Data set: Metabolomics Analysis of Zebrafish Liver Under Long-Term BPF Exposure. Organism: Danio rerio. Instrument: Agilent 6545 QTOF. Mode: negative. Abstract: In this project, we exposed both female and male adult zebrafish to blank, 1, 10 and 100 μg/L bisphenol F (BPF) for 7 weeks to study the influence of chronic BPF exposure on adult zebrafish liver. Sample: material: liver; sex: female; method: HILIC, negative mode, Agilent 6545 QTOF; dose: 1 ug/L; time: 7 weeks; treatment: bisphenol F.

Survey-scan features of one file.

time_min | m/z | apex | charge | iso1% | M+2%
1.01 | 378.2 | 7.7e2 | - | - | -
1.01 | 555.3 | 6.1e2 | - | - | -
1.02 | 293.2 | 1.8e4 | 1 | 15 | -
1.02 | 374.2 | 5.2e3 | 1 | 20 | 11
1.02 | 513.3 | 9.5e2 | 1 | 30 | -
1.02 | 297.2 | 6.7e2 | - | - | -
1.02 | 251.2 | 5.9e2 | - | - | -
1.02 | 348.2 | 5.5e2 | - | - | -
1.02 | 536.5 | 5.4e2 | - | - | -
1.04 | 255.2 | 4.6e5 | 1 | 13 | 1
1.04 | 283.3 | 1.9e5 | 1 | 13 | 1
1.04 | 515.3 | 5.9e4 | 1 | 20 | 4
1.04 | 790.5 | 1.4e4 | 1 | 37 | 18
1.04 | 764.5 | 8.2e3 | 1 | 32 | 16
1.04 | 375.3 | 8.1e3 | 1 | 20 | -
1.04 | 788.5 | 7.4e3 | 1 | 40 | -
1.04 | 403.3 | 4.7e3 | 1 | 23 | -
1.04 | 786.5 | 3.6e3 | 1 | 43 | -
1.04 | 357.3 | 2.6e3 | 1 | 25 | -
1.04 | 746.5 | 2.0e3 | - | - | -
1.04 | 822.6 | 1.4e3 | - | - | -
1.04 | 336.3 | 1.3e3 | - | - | -
1.04 | 269.3 | 1.2e3 | - | - | -
1.04 | 241.2 | 1.1e3 | - | - | -
1.04 | 814.5 | 5.8e2 | 1 | 45 | -
1.04 | 611.5 | 5.5e2 | - | - | -
1.04 | 849.6 | 5.3e2 | - | - | -
1.06 | 762.5 | 2.4e4 | 1 | 38 | -
1.06 | 227.2 | 8.1e3 | 1 | 14 | -
1.06 | 736.5 | 3.5e3 | 1 | 38 | 25
1.06 | 938.6 | 2.1e3 | 1 | 50 | -
1.06 | 199.2 | 1.3e3 | - | - | -
1.06 | 940.6 | 1.3e3 | 1 | 55 | 27
1.06 | 920.6 | 9.6e2 | 1 | 52 | -
1.06 | 390.3 | 8.8e2 | - | - | -
1.06 | 916.6 | 7.9e2 | 1 | 57 | -
1.06 | 760.5 | 7.5e2 | 1 | 56 | -
1.06 | 501.3 | 4.8e2 | - | - | -
1.06 | 716.5 | 4.7e2 | - | - | -
1.07 | 866.6 | 3.9e5 | 1 | 45 | 18
1.07 | 892.6 | 4.8e4 | 1 | 40 | -
1.07 | 850.6 | 2.3e4 | 1 | 41 | 28
1.07 | 894.6 | 2.0e4 | 1 | 34 | 9
1.07 | 890.6 | 1.5e4 | 1 | 45 | -
1.07 | 848.6 | 2.9e3 | 1 | 37 | -
1.07 | 912.5 | 2.8e3 | 1 | 52 | -
1.07 | 876.6 | 2.5e3 | 1 | 47 | -
1.07 | 880.6 | 2.1e3 | 1 | 55 | -
1.07 | 878.6 | 1.8e3 | 1 | 46 | -
1.07 | 914.6 | 1.7e3 | 1 | 45 | -
1.07 | 888.5 | 9.8e2 | 1 | 45 | -
1.07 | 874.6 | 9.6e2 | 1 | 51 | -
1.07 | 918.6 | 8.4e2 | 1 | 57 | -
1.07 | 834.6 | 6.8e2 | 1 | 50 | -
1.07 | 830.6 | 6.4e2 | - | - | -
1.07 | 838.5 | 5.5e2 | - | - | -
1.07 | 776.5 | 5.5e2 | 1 | 47 | -
1.09 | 820.6 | 6.8e4 | 1 | 34 | 6
1.09 | 840.5 | 4.2e4 | 1 | 36 | 21
1.09 | 818.6 | 1.8e4 | 1 | 36 | -
1.09 | 844.6 | 6.5e3 | 1 | 37 | -
1.09 | 864.5 | 6.5e3 | 1 | 42 | -
1.09 | 846.6 | 5.5e3 | 1 | 40 | 11
1.09 | 804.6 | 3.7e3 | 1 | 38 | 18
1.09 | 824.5 | 2.8e3 | 1 | 36 | -
1.09 | 816.5 | 1.5e3 | 1 | 46 | -
1.09 | 802.6 | 1.3e3 | 1 | 46 | -
1.09 | 826.6 | 1.1e3 | 1 | 36 | -
1.09 | 75.0 | 6.4e2 | - | - | -
1.09 | 828.6 | 6.1e2 | 1 | 47 | -
1.09 | 897.6 | 6.0e2 | - | - | -
1.11 | 171.1 | 2.6e3 | - | - | -
1.11 | 545.3 | 1.5e3 | 1 | 34 | -
1.11 | 248.1 | 1.2e3 | - | - | -
1.11 | 794.6 | 6.2e2 | 1 | 45 | -
1.12 | 157.1 | 5.5e3 | 1 | 9 | -
1.12 | 364.2 | 6.9e2 | - | - | -
1.12 | 183.0 | 5.6e2 | - | - | -
1.12 | 165.0 | 5.1e2 | - | - | -
1.17 | 545.3 | 2.0e3 | 1 | 37 | -
1.19 | 531.3 | 2.1e6 | 1 | 29 | 7
1.19 | 113.0 | 1.1e4 | - | - | -
1.19 | 529.3 | 6.1e3 | 1 | 24 | -
1.19 | 763.6 | 2.7e3 | 1 | 38 | -
1.19 | 69.0 | 1.6e3 | - | - | -
1.19 | 290.1 | 5.4e2 | - | - | -
1.21 | 498.3 | 1.2e4 | 1 | 25 | -
1.21 | 143.1 | 1.6e3 | - | - | -
1.22 | 220.1 | 7.1e3 | 1 | 8 | -
1.22 | 185.0 | 3.2e3 | - | - | -
1.22 | 115.1 | 6.4e2 | - | - | -
1.22 | 85.0 | 4.7e2 | - | - | -
1.24 | 524.3 | 1.7e4 | 1 | 23 | 10
1.24 | 481.2 | 1.1e3 | - | - | -
1.24 | 182.0 | 9.8e2 | - | - | -
1.24 | 486.3 | 9.2e2 | - | - | -
1.24 | 506.3 | 7.1e2 | - | - | -
1.26 | 628.3 | 9.0e4 | 1 | 23 | 11
1.26 | 584.4 | 3.7e4 | 1 | 18 | 2
1.26 | 480.3 | 5.4e3 | 1 | 22 | -
1.26 | 129.1 | 4.7e3 | - | - | -
1.26 | 619.3 | 4.6e3 | 1 | 26 | -
1.26 | 612.3 | 3.6e3 | 1 | 31 | -
1.26 | 568.3 | 2.5e3 | 1 | 29 | 22
1.26 | 610.4 | 2.3e3 | - | - | -
1.26 | 568.3 | 2.0e3 | 1 | 36 | 27
1.26 | 608.4 | 1.1e3 | - | - | -
1.26 | 460.3 | 1.1e3 | - | - | -
1.26 | 500.3 | 1.0e3 | - | - | -
1.26 | 129.1 | 7.7e2 | - | - | -
1.26 | 606.3 | 6.5e2 | - | - | -
1.26 | 262.1 | 6.3e2 | - | - | -
1.27 | 556.3 | 4.2e5 | 1 | 22 | 3
1.27 | 582.3 | 1.1e5 | 1 | 19 | -
1.27 | 540.3 | 2.3e4 | 1 | 20 | -
1.27 | 580.3 | 2.2e4 | 1 | 20 | -
1.27 | 409.2 | 8.7e3 | 1 | 18 | -
1.27 | 602.3 | 7.6e3 | 1 | 24 | 20
1.27 | 452.3 | 6.9e3 | - | - | -
1.27 | 617.3 | 5.4e3 | 1 | 27 | -
1.27 | 566.3 | 5.4e3 | 1 | 25 | -
1.27 | 478.3 | 3.1e3 | - | - | -
1.27 | 435.2 | 3.0e3 | - | - | -
1.27 | 547.3 | 2.9e3 | - | - | -
1.27 | 570.3 | 2.6e3 | - | - | -
1.27 | 237.1 | 1.3e3 | - | - | -
1.27 | 564.3 | 1.2e3 | - | - | -
1.27 | 476.3 | 9.4e2 | - | - | -
1.27 | 597.3 | 9.2e2 | - | - | -
1.27 | 352.3 | 6.4e2 | - | - | -
1.27 | 121.0 | 5.3e2 | - | - | -
1.29 | 514.3 | 2.6e4 | - | - | -
1.29 | 91.0 | 1.1e4 | 1 | 7 | -
1.29 | 103.0 | 5.4e3 | - | - | -
1.29 | 242.1 | 1.9e3 | - | - | -
1.29 | 115.1 | 1.4e3 | - | - | -
1.29 | 238.1 | 6.7e2 | - | - | -
1.29 | 101.1 | 6.5e2 | - | - | -
1.31 | 234.1 | 1.8e3 | - | - | -
1.31 | 228.0 | 1.6e3 | - | - | -
1.31 | 123.9 | 9.0e2 | - | - | -
1.31 | 125.9 | 5.9e2 | - | - | -
1.32 | 89.0 | 6.4e2 | - | - | -
1.34 | 84.0 | 1.9e3 | - | - | -
1.34 | 169.1 | 7.6e2 | - | - | -
1.36 | 339.2 | 5.8e2 | - | - | -
1.36 | 184.1 | 5.2e2 | - | - | -
1.37 | 705.3 | 5.5e3 | 1 | 36 | 16
1.37 | 173.0 | 1.6e3 | - | - | -
1.39 | 215.0 | 4.8e2 | - | - | -
1.46 | 560.9 | 9.5e2 | - | - | -
1.52 | 337.9 | 6.1e3 | - | - | -
1.52 | 339.9 | 2.2e3 | - | - | -
1.52 | 105.9 | 6.3e2 | - | - | -
1.56 | 428.8 | 5.0e2 | - | - | -
1.59 | 157.1 | 5.6e2 | - | - | -
1.59 | 101.0 | 4.9e2 | - | - | -
1.61 | 194.9 | 9.6e2 | - | - | -
1.69 | 311.2 | 1.5e3 | 1 | 20 | -
1.69 | 203.9 | 8.6e2 | - | - | -
1.69 | 136.0 | 7.5e2 | - | - | -
1.69 | 892.6 | 7.5e2 | 1 | 47 | -
1.69 | 258.9 | 6.8e2 | - | - | -
1.69 | 293.2 | 6.7e2 | - | - | -
1.69 | 339.2 | 6.1e2 | - | - | -
1.69 | 199.0 | 5.4e2 | - | - | -
1.69 | 762.5 | 4.7e2 | - | - | -
1.70 | 166.1 | 6.8e3 | - | - | -
1.70 | 866.5 | 4.5e3 | 1 | 47 | -
1.70 | 820.6 | 1.7e3 | 1 | 47 | -
1.70 | 325.2 | 1.2e3 | 1 | 21 | -
1.70 | 297.2 | 6.9e2 | - | - | -
1.70 | 205.9 | 6.6e2 | - | - | -
1.70 | 213.1 | 6.4e2 | - | - | -
1.70 | 261.0 | 5.3e2 | - | - | -
1.70 | 818.5 | 5.0e2 | - | - | -
1.70 | 790.5 | 4.8e2 | - | - | -
1.72 | 114.9 | 6.3e3 | - | - | -
1.72 | 101.0 | 7.8e2 | - | - | -
1.74 | 116.9 | 3.3e3 | - | - | -
1.74 | 97.0 | 6.4e2 | - | - | -
1.75 | 531.3 | 2.2e5 | 1 | 20 | 4
1.77 | 742.4 | 1.6e3 | 1 | 36 | 20
1.77 | 553.3 | 8.9e2 | - | - | -
1.77 | 136.0 | 6.3e2 | - | - | -
1.79 | 249.0 | 1.1e5 | 1 | 1 | -
1.79 | 113.0 | 1.6e3 | - | - | -
1.79 | 529.3 | 1.1e3 | 1 | 29 | -
1.79 | 183.0 | 1.1e3 | - | - | -
1.79 | 167.1 | 5.7e2 | - | - | -
1.80 | 242.0 | 3.9e3 | 1 | 14 | -
1.80 | 134.0 | 1.2e3 | - | - | -
1.82 | 228.0 | 9.9e3 | - | - | -
1.82 | 628.3 | 8.1e3 | 1 | 27 | 14
1.82 | 584.4 | 6.2e3 | 1 | 24 | -
1.82 | 237.1 | 3.9e3 | 1 | 15 | -
1.82 | 238.1 | 1.7e3 | - | - | -
1.82 | 115.0 | 1.5e3 | - | - | -
1.82 | 87.0 | 9.9e2 | - | - | -
1.82 | 241.1 | 5.1e2 | - | - | -
